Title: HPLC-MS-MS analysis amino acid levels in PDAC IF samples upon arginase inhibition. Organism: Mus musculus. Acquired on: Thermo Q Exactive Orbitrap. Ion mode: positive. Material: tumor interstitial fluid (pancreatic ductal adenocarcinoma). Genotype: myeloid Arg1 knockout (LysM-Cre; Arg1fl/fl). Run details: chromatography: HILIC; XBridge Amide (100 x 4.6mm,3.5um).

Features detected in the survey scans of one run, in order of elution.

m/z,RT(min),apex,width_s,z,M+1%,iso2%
196.1695,6.13,4.7e4,9,-,-,-
481.1948,6.13,4.4e4,6,-,-,-
155.1541,6.16,1.7e5,7,-,-,-
147.0761,6.16,1.5e5,11,-,-,-
148.0966,6.16,1.2e5,14,-,-,-
241.0928,6.16,4.8e4,7,-,-,-
318.2270,6.16,4.5e4,7,-,-,-
287.1250,6.18,5.8e5,8,1,8,-
369.1070,6.18,3.9e5,8,1,14,-
353.1331,6.18,2.3e5,8,-,-,-
214.1587,6.18,1.8e5,8,-,-,-
150.0548,6.18,1.5e5,13,-,-,-
325.0804,6.18,1.2e5,8,-,-,-
479.2468,6.18,1.2e5,7,-,-,-
308.1849,6.18,7.8e4,6,-,-,-
300.2164,6.18,6.1e4,7,-,-,-
130.0650,6.18,5.0e4,10,-,-,-
170.0810,6.18,4.7e4,7,-,-,-
457.7938,6.20,6.2e5,8,2,58,-
389.2039,6.20,5.2e5,7,1,14,-
168.0653,6.20,5.0e5,13,1,9,-
468.2564,6.20,3.2e5,8,2,46,-
345.1777,6.20,1.4e5,6,-,-,-
481.1598,6.20,1.3e5,8,-,-,-
486.8150,6.20,1.3e5,7,2,68,-
487.2348,6.20,1.3e5,7,2,60,-
388.2163,6.20,8.4e4,10,-,-,-
337.1417,6.20,7.1e4,7,-,-,-
89.0570,6.20,7.0e4,7,-,-,-
151.0613,6.20,5.4e4,11,-,-,-
245.0992,6.20,5.4e4,8,-,-,-
464.8023,6.20,4.9e4,6,-,-,-
84.0443,6.20,4.9e4,36,-,-,-
442.3013,6.20,4.7e4,8,-,-,-
254.1861,6.20,4.7e4,8,-,-,-
402.2145,6.20,4.5e4,7,-,-,-
375.0981,6.20,4.4e4,6,-,-,-
490.2705,6.23,7.3e5,7,2,35,-
239.1750,6.23,4.7e5,8,1,14,-
116.7936,6.23,3.8e5,7,-,-,-
206.0772,6.23,2.7e5,27,-,-,-
243.0980,6.23,2.7e5,8,-,-,-
101.0953,6.23,2.4e5,7,-,-,-
472.7980,6.23,2.3e5,7,2,57,-
445.2659,6.23,2.1e5,8,-,-,-
466.8086,6.23,1.7e5,7,-,-,-
323.0652,6.23,1.5e5,7,-,-,-
467.5427,6.23,1.4e5,6,-,-,-
482.2849,6.23,1.3e5,11,-,-,-
101.0932,6.23,1.2e5,7,-,-,-
350.1631,6.23,8.5e4,7,-,-,-
117.0444,6.23,8.0e4,7,-,-,-
465.3451,6.23,6.8e4,6,-,-,-
251.0772,6.23,5.7e4,7,-,-,-
181.0364,6.23,5.4e4,18,-,-,-
198.1485,6.23,5.1e4,7,-,-,-
150.1276,6.23,4.8e4,20,-,-,-
101.0923,6.23,4.6e4,6,-,-,-
166.0260,6.23,4.3e4,7,-,-,-
166.0544,6.23,4.0e4,20,-,-,-
146.1174,6.23,4.0e4,41,-,-,-
183.0323,6.23,3.9e4,17,-,-,-
353.2315,6.25,9.7e5,7,1,21,-
199.0386,6.25,9.0e5,24,-,-,-
332.2426,6.25,4.8e5,7,-,-,-
388.2685,6.25,4.8e5,7,1,26,-
409.1978,6.25,4.2e5,7,1,27,-
183.0612,6.25,2.2e5,24,-,-,-
335.2213,6.25,1.9e5,8,-,-,-
494.8104,6.25,1.7e5,7,2,48,-
124.9997,6.25,1.7e5,7,-,-,-
393.2244,6.25,1.3e5,8,1,40,-
450.7864,6.25,1.1e5,7,-,-,-
216.1591,6.25,1.0e5,10,-,-,-
121.0503,6.25,9.4e4,8,-,-,-
411.1178,6.25,8.9e4,8,-,-,-
419.3143,6.25,8.2e4,40,-,-,-
483.2618,6.25,8.2e4,8,2,80,-
420.1912,6.25,7.7e4,10,-,-,-
460.2723,6.25,7.7e4,10,-,-,-
226.0475,6.25,6.9e4,27,-,-,-
498.2220,6.25,6.7e4,13,-,-,-
317.2104,6.25,6.5e4,7,-,-,-
98.9840,6.25,5.8e4,7,-,-,-
129.0656,6.25,5.8e4,7,-,-,-
263.0314,6.25,5.2e4,13,-,-,-
208.0747,6.25,4.3e4,17,-,-,-
286.2009,6.28,6.6e5,7,1,14,-
208.0634,6.28,3.2e5,11,-,-,-
240.0652,6.28,2.2e5,21,-,-,-
339.2747,6.28,2.2e5,15,1,17,-
212.0705,6.28,1.6e5,11,-,-,-
423.1529,6.28,1.6e5,7,-,-,-
218.0334,6.28,1.5e5,17,-,-,-
372.2844,6.28,1.3e5,7,-,-,-
242.0525,6.28,1.2e5,18,-,-,-
315.1335,6.28,1.2e5,10,-,-,-
307.2670,6.28,1.2e5,10,-,-,-
476.2280,6.28,1.1e5,8,-,-,-
418.1751,6.28,1.1e5,11,-,-,-
440.1810,6.28,9.9e4,6,-,-,-
132.0654,6.28,4.3e4,54,-,-,-
165.0507,6.30,9.5e5,25,-,-,-
265.1786,6.30,3.2e5,6,-,-,-
315.2384,6.30,2.7e5,6,-,-,-
150.0581,6.30,2.4e5,11,-,-,-
158.0122,6.30,1.6e5,27,-,-,-
140.1077,6.30,1.5e5,53,-,-,-
274.2012,6.30,1.3e5,7,-,-,-
247.1075,6.30,1.3e5,8,-,-,-
410.3370,6.30,1.3e5,7,-,-,-
241.2273,6.30,5.1e4,8,-,-,-
142.1225,6.30,5.1e4,15,-,-,-
124.0240,6.30,4.8e4,33,-,-,-
240.0275,6.30,4.7e4,13,-,-,-
245.0421,6.30,4.4e4,13,-,-,-
222.0047,6.32,8.9e5,25,1,7,-
377.2669,6.32,2.3e5,6,-,-,-
297.9907,6.32,1.3e5,23,-,-,-
167.0484,6.32,1.2e5,25,-,-,-
225.0716,6.32,1.1e5,21,-,-,-
429.3174,6.32,8.9e4,7,-,-,-
184.0454,6.32,8.8e4,11,-,-,-
111.0446,6.32,8.1e4,13,-,-,-
262.9815,6.32,6.3e4,33,-,-,-
141.0050,6.32,5.3e4,18,-,-,-
120.9661,6.35,9.1e5,10,-,-,-
237.9785,6.35,7.8e5,11,1,4,7
128.0704,6.35,6.8e5,11,-,-,-
145.0970,6.35,6.3e5,10,1,7,-
163.1326,6.35,4.0e5,24,-,-,-
196.9520,6.35,3.7e5,21,-,-,-
294.9287,6.35,3.3e5,7,-,-,-
218.9430,6.35,3.3e5,8,-,-,-
278.9553,6.35,2.6e5,8,-,-,-
185.0210,6.35,2.5e5,27,-,-,-
200.9963,6.35,2.4e5,57,-,-,-
140.1432,6.35,1.9e5,8,-,-,-
456.1311,6.35,1.7e5,8,1,25,-
288.0839,6.35,1.6e5,8,-,-,-
234.9166,6.35,1.5e5,8,-,-,-
316.2335,6.35,1.4e5,6,-,-,-
393.2466,6.35,1.4e5,8,-,-,-
339.0169,6.35,1.3e5,21,-,-,-
170.1116,6.35,1.2e5,7,-,-,-
180.1588,6.35,1.1e5,17,-,-,-
208.1112,6.35,9.4e4,6,-,-,-
250.1282,6.35,7.0e4,7,-,-,-
224.0877,6.35,6.2e4,30,-,-,-
259.0597,6.35,5.1e4,14,-,-,-
426.3205,6.37,7.4e5,7,1,29,-
387.2133,6.37,4.5e5,4,-,-,-
153.1384,6.37,2.6e5,8,-,-,-
136.1119,6.37,2.3e5,10,-,-,-
475.3249,6.37,1.6e5,7,-,-,-
478.1965,6.37,1.6e5,8,-,-,-
75.0570,6.37,1.3e5,24,-,-,-
409.2202,6.37,7.0e4,6,-,-,-
96.0806,6.37,5.0e4,6,-,-,-
208.1621,6.37,4.8e4,52,-,-,-
174.1314,6.37,4.1e4,21,-,-,-
154.0972,6.39,3.4e5,8,-,-,-
256.9844,6.39,2.3e5,20,-,-,-
188.0139,6.39,1.8e5,10,-,-,-
417.0828,6.39,1.8e5,7,-,-,-
142.1588,6.39,1.5e5,7,-,-,-
380.2553,6.39,1.4e5,8,-,-,-
217.0159,6.39,1.4e5,14,-,-,-
280.1626,6.39,1.4e5,7,-,-,-
296.1366,6.39,1.3e5,8,-,-,-
186.0539,6.39,1.1e5,19,-,-,-
175.9893,6.39,8.8e4,14,-,-,-
321.1304,6.39,8.7e4,20,-,-,-
146.1584,6.39,7.8e4,7,-,-,-
384.3939,6.39,6.4e4,11,-,-,-
272.1100,6.39,6.2e4,8,-,-,-
141.1021,6.39,6.1e4,10,-,-,-
185.0920,6.39,5.3e4,28,-,-,-
185.1643,6.39,5.2e4,7,-,-,-
491.3183,6.39,4.6e4,6,-,-,-
379.1272,6.42,7.6e5,8,1,17,-
267.2063,6.42,5.2e5,7,1,15,-
319.1632,6.42,3.3e5,7,-,-,-
396.1537,6.42,2.9e5,8,-,-,-
218.0444,6.42,2.4e5,17,-,-,-
262.1056,6.42,2.1e5,6,-,-,-
194.9953,6.42,2.1e5,11,-,-,-
154.2151,6.42,1.5e5,14,-,-,-
288.1774,6.42,1.4e5,10,-,-,-
301.1041,6.42,1.3e5,7,-,-,-
277.1043,6.42,1.2e5,19,-,-,-
212.2762,6.42,1.1e5,10,-,-,-
219.0045,6.42,1.1e5,13,-,-,-
234.0500,6.42,1.0e5,7,-,-,-
321.1584,6.42,1.0e5,6,-,-,-
250.0240,6.42,1.0e5,6,-,-,-
217.1043,6.42,1.0e5,19,-,-,-
497.4785,6.42,9.0e4,10,-,-,-
356.3624,6.42,8.8e4,7,-,-,-
140.0817,6.42,8.6e4,10,-,-,-
